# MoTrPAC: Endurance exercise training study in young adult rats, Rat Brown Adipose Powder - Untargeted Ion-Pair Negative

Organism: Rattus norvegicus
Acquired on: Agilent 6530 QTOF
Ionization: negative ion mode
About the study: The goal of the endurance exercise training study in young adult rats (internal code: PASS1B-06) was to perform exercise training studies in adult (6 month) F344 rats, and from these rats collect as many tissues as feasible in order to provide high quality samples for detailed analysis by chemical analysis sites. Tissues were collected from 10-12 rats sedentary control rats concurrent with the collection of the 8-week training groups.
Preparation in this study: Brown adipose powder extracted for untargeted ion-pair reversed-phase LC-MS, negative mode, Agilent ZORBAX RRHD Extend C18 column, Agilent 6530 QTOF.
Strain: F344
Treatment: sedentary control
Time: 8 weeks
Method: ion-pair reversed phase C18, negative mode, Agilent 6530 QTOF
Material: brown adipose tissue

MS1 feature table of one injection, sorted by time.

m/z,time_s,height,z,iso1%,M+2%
223.021,458,4.2e3,-,-,-
218.008,458,3.7e3,-,-,-
199.024,458,3.1e3,-,-,-
201.998,458,2.5e3,-,-,-
286.973,458,2.3e3,-,-,-
616.937,458,2.1e3,-,-,-
358.949,459,4.9e3,-,-,-
99.927,459,4.4e3,-,-,-
292.991,459,3.8e3,-,-,-
566.972,459,2.2e3,-,-,-
574.969,459,2.1e3,-,-,-
119.036,459,2.1e3,-,-,-
469.030,460,5.2e3,-,-,-
507.977,460,3.8e3,1,44,-
299.159,460,3.5e3,-,-,-
400.986,460,3.5e3,-,-,-
103.041,460,3.4e3,-,-,-
334.979,460,3.2e3,-,-,-
483.966,460,2.8e3,-,-,-
382.985,460,2.5e3,-,-,-
134.896,460,2.2e3,-,-,-
480.986,461,8.6e3,1,19,-
498.985,461,7.7e3,-,-,-
215.922,461,3.3e3,-,-,-
117.929,461,3.1e3,-,-,-
258.992,461,3.0e3,-,-,-
465.987,461,2.8e3,-,-,-
558.953,461,2.7e3,-,-,-
390.003,461,2.5e3,-,-,-
426.023,461,2.4e3,-,-,-
375.147,461,2.2e3,-,-,-
261.030,461,2.1e3,-,-,-
600.953,461,2.1e3,-,-,-
132.925,462,9.2e3,-,-,-
296.185,462,7.2e3,1,21,-
236.972,462,7.0e3,-,-,-
306.051,462,6.1e3,-,-,-
580.987,462,5.5e3,-,-,-
343.969,462,3.7e3,-,-,-
511.016,462,3.7e3,-,-,-
546.991,462,3.4e3,-,-,-
464.989,462,3.3e3,-,-,-
540.971,462,3.3e3,-,-,-
628.994,462,3.2e3,-,-,-
562.982,462,3.2e3,-,-,-
518.955,462,3.0e3,-,-,-
536.177,462,2.9e3,-,-,-
538.997,462,2.5e3,-,-,-
364.962,462,2.3e3,-,-,-
143.992,463,9.1e3,-,-,-
587.004,463,7.1e3,1,25,-
522.970,463,5.1e3,-,-,-
176.989,463,4.5e3,-,-,-
400.981,463,4.4e3,-,-,-
598.958,463,4.4e3,-,-,-
383.985,463,3.8e3,-,-,-
556.971,463,3.7e3,-,-,-
622.973,463,3.5e3,-,-,-
343.032,463,3.1e3,-,-,-
188.018,463,2.7e3,-,-,-
185.044,463,2.7e3,-,-,-
476.960,463,2.6e3,-,-,-
472.146,463,2.5e3,-,-,-
460.191,463,2.5e3,-,-,-
457.150,463,2.5e3,-,-,-
343.996,463,2.3e3,-,-,-
680.962,463,2.3e3,-,-,-
554.147,463,2.3e3,-,-,-
374.928,463,2.1e3,-,-,-
372.171,464,6.9e3,-,-,-
115.921,464,6.3e3,-,-,-
516.957,464,5.9e3,-,-,-
440.964,464,5.6e3,1,35,-
347.012,464,5.5e3,-,-,-
425.975,464,5.5e3,-,-,-
100.935,464,4.9e3,-,-,-
454.174,464,4.5e3,1,31,-
482.990,464,4.2e3,-,-,-
407.020,464,3.9e3,-,-,-
409.993,464,3.7e3,-,-,-
489.022,464,3.6e3,-,-,-
604.973,464,2.9e3,-,-,-
378.188,465,3.6e3,-,-,-
545.013,465,3.3e3,-,-,-
499.985,465,2.3e3,-,-,-
525.951,465,2.1e3,-,-,-
341.023,466,6.5e3,-,-,-
301.981,466,4.2e3,-,-,-
363.008,466,4.2e3,-,-,-
390.144,466,4.1e3,-,-,-
520.990,466,3.2e3,-,-,-
210.008,466,3.2e3,-,-,-
445.011,466,3.0e3,-,-,-
389.999,466,2.9e3,-,-,-
343.999,467,4.6e3,-,-,-
237.952,467,3.6e3,-,-,-
438.989,467,2.7e3,-,-,-
483.961,467,2.5e3,-,-,-
401.961,467,2.4e3,-,-,-
326.981,467,2.4e3,-,-,-
219.978,468,8.0e3,-,-,-
276.942,468,5.1e3,-,-,-
200.955,468,4.0e3,-,-,-
222.953,468,2.8e3,-,-,-
348.964,468,2.6e3,-,-,-
285.933,468,2.2e3,-,-,-
253.969,469,5.8e3,-,-,-
282.959,469,4.3e3,-,-,-
250.994,469,2.6e3,-,-,-
512.967,469,2.2e3,-,-,-
360.972,470,5.5e3,-,-,-
168.991,470,5.4e3,-,-,-
279.916,470,3.5e3,-,-,-
96.970,471,8.5e3,-,-,-
338.988,471,2.3e3,-,-,-
515.009,473,1.0e4,1,19,-
503.000,473,6.5e3,1,22,-
583.058,473,5.9e3,1,12,-
78.960,473,5.1e3,-,-,-
302.004,473,4.6e3,-,-,-
599.986,473,3.7e3,-,-,-
983.994,473,3.7e3,-,-,-
511.037,473,3.6e3,1,33,-
511.991,473,2.9e3,-,-,-
706.991,473,2.5e3,-,-,-
946.006,473,2.4e3,1,22,-
789.003,473,2.3e3,-,-,-
268.916,473,2.2e3,-,-,-
423.970,474,8.9e3,-,-,-
839.040,474,8.6e3,-,-,-
861.025,474,4.3e3,1,26,-
691.028,474,4.2e3,1,36,-
481.017,474,4.0e3,-,-,-
441.946,474,3.8e3,-,-,-
1185.062,474,3.5e3,1,36,-
509.017,474,3.5e3,-,-,-
1163.080,474,3.4e3,-,-,-
449.058,474,3.3e3,-,-,-
685.013,474,2.8e3,-,-,-
442.986,474,2.8e3,-,-,-
1031.028,474,2.7e3,1,43,-
1094.023,474,2.7e3,-,-,-
508.950,474,2.7e3,-,-,-
523.948,474,2.7e3,-,-,-
745.033,474,2.6e3,-,-,-
211.001,474,2.6e3,-,-,-
520.974,474,2.3e3,-,-,-
768.973,474,2.2e3,-,-,-
553.048,474,2.1e3,-,-,-
507.933,474,2.1e3,-,-,-
492.983,475,1.0e4,1,17,-
429.988,475,1.0e4,-,-,-
386.025,475,9.4e3,-,-,-
486.967,475,8.1e3,1,19,-
748.007,475,6.0e3,1,25,-
1009.049,475,4.8e3,1,42,-
505.976,475,4.4e3,-,-,-
1100.044,475,4.1e3,1,34,-
280.023,475,4.0e3,-,-,-
769.989,475,3.6e3,-,-,-
832.983,475,3.3e3,1,31,-
767.021,475,2.9e3,-,-,-
161.914,475,2.9e3,-,-,-
524.979,475,2.8e3,-,-,-
483.991,475,2.6e3,-,-,-
571.946,475,2.1e3,-,-,-
527.963,476,2.3e3,-,-,-
225.927,477,2.7e3,-,-,-
234.961,480,3.7e3,-,-,-
693.010,480,3.6e3,-,-,-
124.976,480,2.3e3,-,-,-
792.994,480,2.2e3,-,-,-
410.007,481,6.9e3,1,20,-
717.018,481,5.4e3,1,30,-
446.934,481,4.6e3,-,-,-
1034.060,481,3.3e3,-,-,-
1049.071,481,3.1e3,1,52,26
516.998,481,2.3e3,-,-,-
516.959,481,2.2e3,-,-,-
980.946,481,2.2e3,1,43,-
1117.040,482,1.0e4,1,51,16
1080.051,482,9.7e3,1,50,17
1132.050,482,8.4e3,-,-,-
817.000,482,7.5e3,1,21,-
696.077,482,5.7e3,-,-,-
825.992,482,5.2e3,1,29,-
368.996,482,5.1e3,-,-,-
810.983,482,4.7e3,1,34,-
1102.031,482,4.1e3,-,-,-
444.982,482,3.9e3,-,-,-
78.954,482,3.4e3,-,-,-
1084.070,482,3.1e3,-,-,-
434.042,482,2.9e3,1,32,-
1043.059,482,2.8e3,-,-,-
769.018,482,2.5e3,-,-,-
1080.586,482,2.5e3,-,-,-
447.949,482,2.4e3,-,-,-
763.008,482,2.4e3,-,-,-
916.984,482,2.3e3,-,-,-
1073.586,482,2.2e3,-,-,-
